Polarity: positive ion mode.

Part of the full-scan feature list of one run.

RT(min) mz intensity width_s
3.74 422.132 5.9e1 3
3.74 210.062 5.6e1 5
3.75 160.083 3.5e1 4
3.81 141.961 9.0e1 44
3.81 369.117 5.2e1 4
3.81 307.173 3.7e1 3
3.82 226.080 1.5e2 3
3.82 224.068 1.5e2 3
3.82 487.045 1.3e2 3
3.82 409.103 1.2e2 3
3.82 373.113 8.3e1 4
3.82 174.971 6.4e1 3
3.82 599.135 4.7e1 3
3.82 325.110 3.4e1 4
3.83 425.075 1.5e2 3
3.83 233.085 7.2e1 4
3.83 406.093 3.9e1 2
3.83 482.044 3.7e1 3
3.84 923.099 3.4e1 3
3.86 877.165 8.7e1 2
3.86 383.119 6.2e1 3
3.86 403.110 5.4e1 4
3.86 398.110 5.2e1 3
3.86 219.061 3.6e1 3
3.86 423.077 7.2e1 4
3.86 269.058 6.1e1 3
3.86 319.143 5.6e1 3
3.86 431.104 4.4e1 3
3.86 385.108 3.9e1 4
3.87 415.108 4.2e1 4
3.90 154.990 3.8e1 10
3.96 741.206 1.2e2 3
3.96 224.069 4.6e1 4
3.97 440.034 1.2e2 3
3.97 811.117 9.4e1 3
3.97 411.080 6.5e1 3
3.97 425.075 6.2e1 4
3.97 338.002 3.4e1 3
3.97 433.107 7.6e1 3
3.97 810.107 7.5e1 3
3.97 418.161 7.0e1 3
3.97 441.038 5.9e1 4
3.97 595.145 4.8e1 3
3.99 530.209 1.1e2 3
4.00 128.951 5.5e1 6
4.00 225.149 4.8e1 2
4.01 538.181 4.3e1 5
4.02 189.129 3.9e1 3
4.02 425.156 3.9e1 4
4.02 355.114 3.4e1 4
4.03 977.359 3.7e1 4
4.04 291.170 5.6e1 3
4.04 159.967 3.4e1 6
4.06 102.014 6.2e1 76
4.10 186.961 6.6e1 4
4.15 354.119 8.2e1 3
4.17 757.199 8.5e1 3
4.20 154.992 4.2e1 3
4.24 520.169 3.4e1 3
4.25 130.010 6.1e1 41
4.25 162.055 1.1e2 2
4.25 377.040 9.5e1 3
4.26 340.157 1.5e2 3
4.26 231.050 8.7e1 4
4.26 417.067 7.5e1 4
4.26 127.041 7.5e1 4
4.26 699.151 5.6e1 2
4.26 376.044 5.0e1 5
4.26 361.085 4.4e1 4
4.26 669.192 3.7e1 3
4.28 154.987 4.3e1 5
4.34 235.622 1.4e2 2
4.34 344.151 4.0e1 3
4.35 742.216 3.8e1 4
4.36 575.166 1.1e2 3
4.36 741.201 9.0e1 4
4.36 186.958 7.8e1 41
4.37 207.140 6.0e1 3
4.37 351.176 3.8e1 3
4.38 481.130 3.5e1 4
4.40 443.293 8.9e1 4
4.41 512.197 4.8e1 4
4.42 741.209 8.1e1 3
4.44 130.066 1.3e2 2
4.44 452.026 7.8e1 4
4.44 206.050 6.3e1 4
4.44 177.052 3.6e1 4
4.44 558.177 3.4e1 2
4.45 208.082 8.0e1 4
4.45 421.011 7.5e1 3
4.45 224.078 3.8e1 3
4.45 422.015 3.5e1 3
4.47 815.313 4.2e1 4
4.49 128.953 8.1e1 51
4.53 154.992 3.8e1 10
4.55 225.149 1.3e2 4
4.55 441.113 7.5e1 2
4.55 189.130 4.7e1 3
4.56 208.145 4.2e1 4
4.59 632.073 8.7e1 4
